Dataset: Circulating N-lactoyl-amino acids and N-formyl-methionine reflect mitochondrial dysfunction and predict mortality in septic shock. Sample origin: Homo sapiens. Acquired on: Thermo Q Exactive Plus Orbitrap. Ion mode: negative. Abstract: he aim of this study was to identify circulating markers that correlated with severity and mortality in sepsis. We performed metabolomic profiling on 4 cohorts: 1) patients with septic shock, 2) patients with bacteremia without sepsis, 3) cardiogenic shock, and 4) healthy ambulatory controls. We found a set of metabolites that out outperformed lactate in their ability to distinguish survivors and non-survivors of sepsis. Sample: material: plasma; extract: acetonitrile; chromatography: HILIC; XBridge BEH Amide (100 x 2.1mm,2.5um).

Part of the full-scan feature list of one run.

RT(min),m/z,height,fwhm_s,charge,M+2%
2.35,135.045,8.7e4,15,-,-
2.35,554.199,8.6e4,11,-,-
2.35,242.115,7.9e4,8,-,-
2.35,91.056,6.9e4,11,-,-
2.35,169.098,5.3e4,8,-,-
2.37,199.109,1.1e6,11,1,-
2.37,174.056,1.0e6,20,1,-
2.37,239.079,3.0e5,13,-,-
2.37,267.124,2.6e5,29,-,-
2.37,143.046,2.0e5,13,-,-
2.37,537.331,1.8e5,27,-,-
2.37,390.141,1.7e5,13,-,-
2.37,657.307,7.7e4,14,-,-
2.37,183.139,7.6e4,33,-,-
2.37,185.057,7.2e4,8,-,-
2.37,301.140,7.2e4,5,-,-
2.37,125.047,6.9e4,8,-,-
2.37,252.136,6.1e4,8,-,-
2.37,247.130,5.4e4,6,-,-
2.37,157.062,5.3e4,12,-,-
2.37,241.075,5.2e4,8,-,-
2.37,477.174,5.1e4,8,-,-
2.37,132.020,4.8e4,10,-,-
2.39,723.324,8.1e5,11,1,-
2.39,130.066,6.4e5,20,-,-
2.39,303.138,3.3e5,24,-,-
2.39,453.086,2.7e5,11,-,-
2.39,543.172,2.1e5,10,-,-
2.39,203.056,1.7e5,16,-,-
2.39,309.208,1.7e5,25,-,-
2.39,181.054,9.3e4,17,-,-
2.39,183.027,7.9e4,6,-,-
2.39,451.138,6.2e4,15,-,-
2.39,122.025,6.0e4,56,-,-
2.39,170.127,5.2e4,13,-,-
2.41,416.157,9.9e5,11,1,5
2.41,187.109,4.1e5,11,-,-
2.41,437.143,3.0e5,13,-,-
2.41,548.214,2.7e5,13,1,-
2.41,478.294,1.5e5,27,-,-
2.41,500.279,1.3e5,18,-,-
2.41,745.306,1.1e5,10,-,-
2.41,166.062,8.5e4,10,-,-
2.41,457.172,7.8e4,12,-,-
2.41,556.326,7.5e4,7,-,-
2.41,593.247,5.7e4,10,-,-
2.41,239.060,5.7e4,10,-,-
2.41,552.331,4.7e4,7,-,-
2.43,113.024,8.4e5,11,-,-
2.43,389.138,8.4e5,11,-,-
2.43,110.036,2.2e5,13,-,-
2.43,183.077,1.4e5,13,-,-
2.43,375.143,1.1e5,12,-,-
2.43,411.120,9.9e4,7,-,-
2.43,499.182,7.9e4,7,-,-
2.43,127.001,7.5e4,18,-,-
2.43,153.067,6.7e4,8,-,-
2.43,469.081,4.8e4,5,-,-
2.43,147.947,4.6e4,5,-,-
2.45,136.892,1.0e5,11,-,-
2.45,235.086,7.3e4,6,-,-
2.45,179.056,6.8e4,16,-,-
2.45,739.319,6.3e4,8,-,-
2.45,178.815,5.3e4,7,-,-
2.47,134.895,4.2e5,12,-,-
2.47,309.055,1.0e5,20,-,-
2.47,275.055,7.1e4,6,-,-
2.47,405.132,5.0e4,5,-,-
2.49,96.970,2.2e5,5,-,-
2.49,180.013,1.2e5,11,-,-
2.49,249.063,1.0e5,12,-,-
2.51,150.056,4.6e5,10,-,-
2.51,169.123,4.1e5,22,-,-
2.51,145.014,3.9e5,13,-,-
2.51,512.269,1.3e5,6,-,-
2.51,93.035,1.2e5,18,-,-
2.51,128.072,9.9e4,12,-,-
2.51,158.993,8.3e4,18,-,-
2.51,155.046,8.2e4,9,-,-
2.51,427.180,7.3e4,5,-,-
2.53,145.051,8.9e5,10,1,-
2.53,469.227,3.8e5,10,1,-
2.53,175.985,3.6e5,9,-,-
2.53,283.167,2.0e5,7,-,-
2.53,185.013,1.9e5,11,-,-
2.53,476.278,1.3e5,16,-,-
2.53,181.051,1.2e5,17,-,-
2.53,181.018,9.6e4,9,-,-
2.53,211.061,8.7e4,9,-,-
2.53,249.088,8.0e4,9,-,-
2.53,198.992,7.2e4,16,-,-
2.53,155.035,7.0e4,13,-,-
2.53,182.093,6.1e4,19,-,-
2.53,218.046,6.0e4,23,-,-
2.53,272.169,4.7e4,12,-,-
2.55,85.005,1.0e6,57,-,-
2.55,143.083,9.9e5,9,1,10
2.55,149.028,8.7e5,4,-,-
2.55,175.098,5.3e5,9,-,-
2.55,125.072,3.8e5,10,-,-
2.55,254.623,3.0e5,10,-,-
2.55,117.929,3.0e5,16,-,-
2.55,88.004,2.9e5,12,-,-
2.55,99.007,2.8e5,13,-,-
2.55,452.279,2.6e5,13,-,-
2.55,141.019,2.3e5,17,-,-
2.55,203.104,2.2e5,12,-,-
2.55,106.981,1.9e5,7,-,-
2.55,280.029,1.7e5,9,-,-
2.55,97.030,1.5e5,40,-,-
2.55,167.087,1.4e5,12,-,-
2.55,321.095,1.3e5,9,-,-
2.55,159.066,1.1e5,16,-,-
2.55,140.986,1.1e5,18,-,-
2.55,343.140,1.1e5,11,-,-
2.55,195.115,1.1e5,11,-,-
2.55,102.020,9.7e4,17,-,-
2.55,200.986,8.9e4,13,-,-
2.55,271.166,8.4e4,10,-,-
2.55,136.017,8.3e4,12,-,-
2.55,211.523,7.8e4,5,-,-
2.55,136.007,7.2e4,10,-,-
2.55,273.059,6.8e4,7,-,-
2.55,301.123,6.7e4,10,-,-
2.55,176.035,5.6e4,22,-,-
2.55,161.028,5.1e4,23,-,-
2.57,229.081,1.2e6,10,2,-
2.57,103.015,1.1e6,9,-,-
2.57,206.082,9.6e5,13,1,-
2.57,186.077,9.3e5,13,1,-
2.57,471.242,8.5e5,12,1,-
2.57,143.035,7.7e5,15,-,-
2.57,359.114,7.6e5,12,1,-
2.57,263.078,7.4e5,10,2,-
2.57,283.264,6.9e5,11,1,-
2.57,213.086,6.7e5,9,2,-
2.57,129.056,6.6e5,15,-,-
2.57,281.249,5.9e5,11,1,-
2.57,319.140,5.3e5,10,1,-
2.57,157.087,5.0e5,10,-,-
2.57,214.094,4.9e5,10,2,-
2.57,154.947,4.3e5,10,-,-
2.57,185.118,4.2e5,9,-,-
2.57,383.135,3.8e5,13,1,-
2.57,151.040,3.4e5,13,-,-
2.57,173.958,3.1e5,10,1,-
2.57,183.103,2.8e5,10,-,-
2.57,296.617,2.5e5,13,-,-
2.57,165.056,2.4e5,12,-,-
2.57,184.000,2.3e5,10,-,-
2.57,172.098,2.3e5,13,-,-
2.57,96.978,2.3e5,11,-,-
2.57,297.059,2.3e5,11,-,-
2.57,232.979,2.3e5,10,-,-
2.57,235.118,2.2e5,7,-,-
2.57,315.042,2.2e5,15,-,-
2.57,469.172,2.1e5,10,-,-
2.57,163.018,2.0e5,11,-,-
2.57,85.066,1.9e5,10,-,-
2.57,84.009,1.9e5,50,-,-
2.57,157.051,1.9e5,16,-,-
2.57,143.071,1.8e5,9,-,-
2.57,206.997,1.7e5,10,-,-
2.57,199.098,1.7e5,13,-,-
2.57,181.087,1.6e5,12,-,-
2.57,187.098,1.5e5,15,-,-
2.57,254.961,1.4e5,11,-,-
2.57,227.129,1.3e5,11,-,-
2.57,325.050,1.3e5,13,-,-
2.57,108.022,1.3e5,15,-,-
2.57,155.071,1.2e5,11,-,-
2.57,118.051,1.2e5,9,-,-
2.57,208.061,1.2e5,17,-,-
2.57,498.063,1.1e5,11,-,-
2.57,134.973,1.1e5,15,-,-
2.57,246.981,1.0e5,12,-,-
2.57,197.093,1.0e5,12,-,-
2.57,174.044,1.0e5,24,-,-
2.57,357.183,9.9e4,9,-,-
2.57,164.035,9.8e4,13,-,-
2.57,190.051,9.5e4,11,-,-
2.57,243.018,9.5e4,13,-,-
2.57,138.020,9.4e4,13,-,-
2.57,234.110,9.3e4,6,-,-
2.57,127.015,9.2e4,12,-,-
2.57,230.103,9.0e4,12,-,-
2.57,314.928,8.4e4,5,-,-
2.57,139.040,8.3e4,17,-,-
2.57,405.102,8.3e4,11,-,-
2.57,227.202,8.2e4,17,-,-
2.57,169.087,8.0e4,8,-,-
2.57,343.995,7.6e4,12,-,-
2.57,156.001,7.2e4,22,-,-
2.57,130.015,7.2e4,7,-,-
2.57,156.955,7.0e4,5,-,-
2.57,180.030,7.0e4,11,-,-
2.57,441.250,7.0e4,11,-,-
2.57,454.064,6.9e4,12,-,-
2.57,102.056,6.9e4,9,-,-
2.57,182.028,6.8e4,13,-,-
2.57,453.177,6.6e4,9,-,-
2.57,493.281,6.5e4,11,-,-
2.57,447.206,6.4e4,9,-,-
2.57,187.061,6.3e4,16,-,-
2.57,135.945,6.0e4,7,-,-
2.57,195.066,6.0e4,10,-,-
2.57,311.071,5.7e4,23,-,-
2.57,127.051,5.5e4,32,-,-
2.57,241.217,5.0e4,11,-,-
2.59,127.999,1.2e6,15,1,-
2.59,367.140,9.6e5,12,1,-
2.59,202.109,8.3e5,13,1,-
2.59,76.970,7.9e5,10,-,-
2.59,209.046,6.2e5,13,1,-
2.59,196.994,5.4e5,10,-,-
2.59,145.062,5.4e5,8,-,-
2.59,283.192,4.9e5,13,1,-
2.59,286.105,4.3e5,9,-,-
2.59,170.082,4.3e5,12,-,-
2.59,511.218,3.1e5,13,1,-
2.59,95.980,3.1e5,12,-,-
2.59,536.169,3.0e5,12,1,-
2.59,115.945,3.0e5,10,-,-
2.59,293.176,2.8e5,12,-,-
2.59,232.925,2.7e5,9,-,-
2.59,158.950,2.6e5,11,-,-
2.59,176.984,2.6e5,13,-,-
2.59,100.988,2.5e5,15,-,-
2.59,174.955,2.3e5,9,-,-
2.59,201.113,2.2e5,13,-,-
2.59,389.091,2.1e5,11,-,-
2.59,336.160,2.1e5,13,2,-
2.59,185.046,2.1e5,15,-,-
2.59,317.124,2.1e5,12,-,-
2.59,268.029,1.8e5,12,-,-
2.59,321.192,1.4e5,12,-,-
2.59,514.284,1.4e5,11,-,-
2.59,106.059,1.3e5,15,-,-
2.59,527.015,1.3e5,12,-,-
2.59,392.141,1.3e5,22,-,-
2.59,79.957,1.2e5,15,-,-
2.59,287.087,1.2e5,8,-,-
2.59,166.984,1.1e5,12,-,-
2.59,197.082,1.1e5,13,-,-
2.59,343.149,1.1e5,11,-,-
2.59,161.082,1.0e5,16,-,-
2.59,497.276,1.0e5,15,-,-
2.59,172.040,9.5e4,8,-,-
2.59,223.020,9.2e4,7,-,-
2.59,148.044,9.1e4,8,-,-
2.59,315.136,8.8e4,10,-,-
2.59,167.108,8.6e4,19,-,-
2.59,195.082,8.5e4,10,-,-
2.59,241.003,8.4e4,13,-,-
2.59,307.191,8.1e4,13,-,-
2.59,341.124,8.1e4,9,-,-
2.59,377.197,7.6e4,10,-,-
2.59,253.218,7.0e4,21,-,-
2.59,185.082,7.0e4,10,-,-
2.59,261.062,6.9e4,9,-,-
2.59,116.035,6.9e4,17,-,-
2.59,305.161,6.9e4,10,-,-
2.59,449.311,6.4e4,11,-,-
2.59,201.077,6.3e4,12,-,-
2.59,219.078,6.3e4,5,-,-
2.59,315.072,6.3e4,12,-,-
2.59,421.097,6.1e4,11,-,-
2.59,241.084,6.0e4,7,-,-
2.61,289.617,6.3e5,11,2,-
2.61,122.976,5.3e5,24,-,-
2.61,295.112,4.8e5,13,2,-
2.61,189.113,4.8e5,11,-,-
2.61,335.135,3.2e5,15,-,-
2.61,181.009,2.1e5,12,-,-
2.61,166.051,2.0e5,13,-,-
2.61,275.104,1.7e5,13,-,-
2.61,207.103,1.7e5,13,-,-
2.61,162.023,1.6e5,15,-,-
2.61,221.084,1.5e5,10,-,-
2.61,265.144,1.4e5,10,-,-
2.61,193.035,1.2e5,13,-,-
2.61,266.131,1.1e5,11,-,-
2.61,461.186,1.1e5,13,-,-
2.61,182.032,9.8e4,11,-,-
2.61,138.986,9.4e4,13,-,-
2.61,273.025,8.0e4,13,-,-
2.61,407.112,7.8e4,16,-,-
2.61,600.229,7.6e4,16,-,-
2.61,255.081,7.1e4,10,-,-
2.61,144.067,7.0e4,13,-,-
2.61,213.150,6.4e4,22,-,-
2.61,156.999,6.0e4,18,-,-
2.61,127.076,5.6e4,11,-,-
2.61,99.926,5.4e4,19,-,-
2.63,170.997,6.9e5,13,-,-
2.63,216.034,4.1e5,7,1,-
2.63,180.034,4.1e5,11,-,-
2.63,131.035,4.0e5,17,-,-
2.63,118.041,3.5e5,15,-,-
2.63,112.004,3.4e5,12,-,-
2.63,344.157,3.1e5,15,-,-
2.63,323.019,3.0e5,13,-,-
2.63,375.109,2.1e5,11,-,-
2.63,205.035,1.9e5,15,-,-
2.63,114.936,1.5e5,43,-,-
2.63,204.971,1.3e5,12,-,-
2.63,301.102,1.3e5,8,-,-
2.63,171.066,1.2e5,17,-,-
2.63,231.099,1.0e5,17,-,-
2.63,120.017,9.7e4,13,-,-
2.63,270.067,9.4e4,7,-,-
2.63,119.046,9.3e4,10,-,-
2.63,141.056,8.9e4,13,-,-
2.63,439.161,8.8e4,11,-,-
2.63,319.192,8.7e4,9,-,-
2.63,312.128,8.4e4,10,-,-
2.63,263.059,8.3e4,6,-,-
2.63,333.120,8.1e4,11,-,-
2.63,199.007,8.0e4,16,-,-
2.63,128.010,7.8e4,7,-,-
2.63,156.013,7.5e4,64,-,-
2.63,108.996,7.0e4,12,-,-
2.63,144.038,6.3e4,11,-,-
2.63,368.917,6.2e4,15,-,-
2.63,429.195,6.0e4,11,-,-
2.63,489.115,5.9e4,19,-,-
2.63,261.088,5.8e4,6,-,-
2.63,152.072,5.8e4,8,-,-
2.63,147.118,4.9e4,15,-,-
2.65,269.151,1.0e6,15,1,-
2.65,137.036,9.2e5,8,1,-
2.65,318.102,4.4e5,8,-,-
2.65,92.023,3.3e5,8,-,-
2.65,239.023,3.2e5,7,-,-
2.65,114.020,2.8e5,26,-,-
2.65,203.129,2.5e5,16,-,-
2.65,219.124,2.4e5,12,-,-
2.65,197.032,2.4e5,13,-,-
2.65,448.307,2.2e5,12,-,-
2.65,473.140,1.8e5,15,-,-
2.65,117.051,1.2e5,4,-,-
2.65,158.046,9.9e4,16,-,-
2.65,362.158,9.6e4,10,-,-
2.65,352.104,9.4e4,16,-,-
2.65,154.062,9.3e4,18,-,-
2.65,183.061,9.3e4,8,-,-
2.65,114.056,8.9e4,15,-,-
2.65,164.978,7.8e4,12,-,-
2.65,216.124,7.5e4,6,-,-
2.65,225.077,7.5e4,11,-,-
2.65,100.986,7.4e4,17,-,-
2.65,212.012,7.0e4,11,-,-
2.65,201.088,6.4e4,13,-,-
2.65,237.062,6.0e4,5,-,-
2.65,543.121,5.8e4,6,-,-
2.65,83.014,5.7e4,17,-,-
2.65,188.939,5.6e4,11,-,-
2.65,207.051,5.3e4,12,-,-
2.65,164.002,5.2e4,15,-,-
2.67,391.137,5.3e5,25,-,-
2.67,167.035,3.5e5,12,-,-
2.67,225.008,3.4e5,22,-,-
2.67,165.078,2.6e5,12,-,-
2.67,204.051,2.2e5,10,-,-
2.67,227.087,2.2e5,17,-,-
2.67,136.052,1.6e5,16,-,-
2.67,547.203,1.3e5,10,-,-
2.67,116.063,1.2e5,15,-,-
2.67,123.009,9.9e4,8,-,-
2.67,74.025,9.3e4,24,-,-
2.67,105.019,9.1e4,15,-,-
2.67,92.291,8.9e4,18,-,-
2.67,99.045,8.6e4,23,-,-
2.67,153.019,8.2e4,18,-,-
2.67,171.030,8.0e4,18,-,-
2.67,192.115,7.4e4,12,-,-
2.67,89.043,7.1e4,10,-,-
2.67,109.029,6.8e4,18,-,-
2.67,95.014,6.6e4,17,-,-
2.67,724.274,5.6e4,27,-,-
2.69,121.029,8.7e5,10,1,-
2.69,210.044,6.6e5,8,-,-
2.69,193.122,5.5e5,15,1,-
2.69,451.159,5.2e5,21,1,-
2.69,123.045,2.4e5,17,-,-
2.69,125.025,1.8e5,15,-,-
2.69,71.050,1.1e5,31,-,-
2.69,113.996,8.2e4,21,-,-
2.69,190.994,7.9e4,26,-,-
2.69,233.104,7.9e4,12,-,-
2.69,473.701,7.7e4,6,-,-
2.69,243.081,6.6e4,12,-,-
2.69,281.176,5.6e4,12,-,-
2.69,845.283,5.4e4,13,-,-
2.71,213.017,4.5e5,12,-,-
2.71,122.037,2.9e5,15,-,-
2.71,125.036,2.2e5,12,-,-
2.71,219.038,1.9e5,8,-,-
2.71,215.014,1.6e5,12,-,-
2.71,199.019,1.3e5,12,-,-
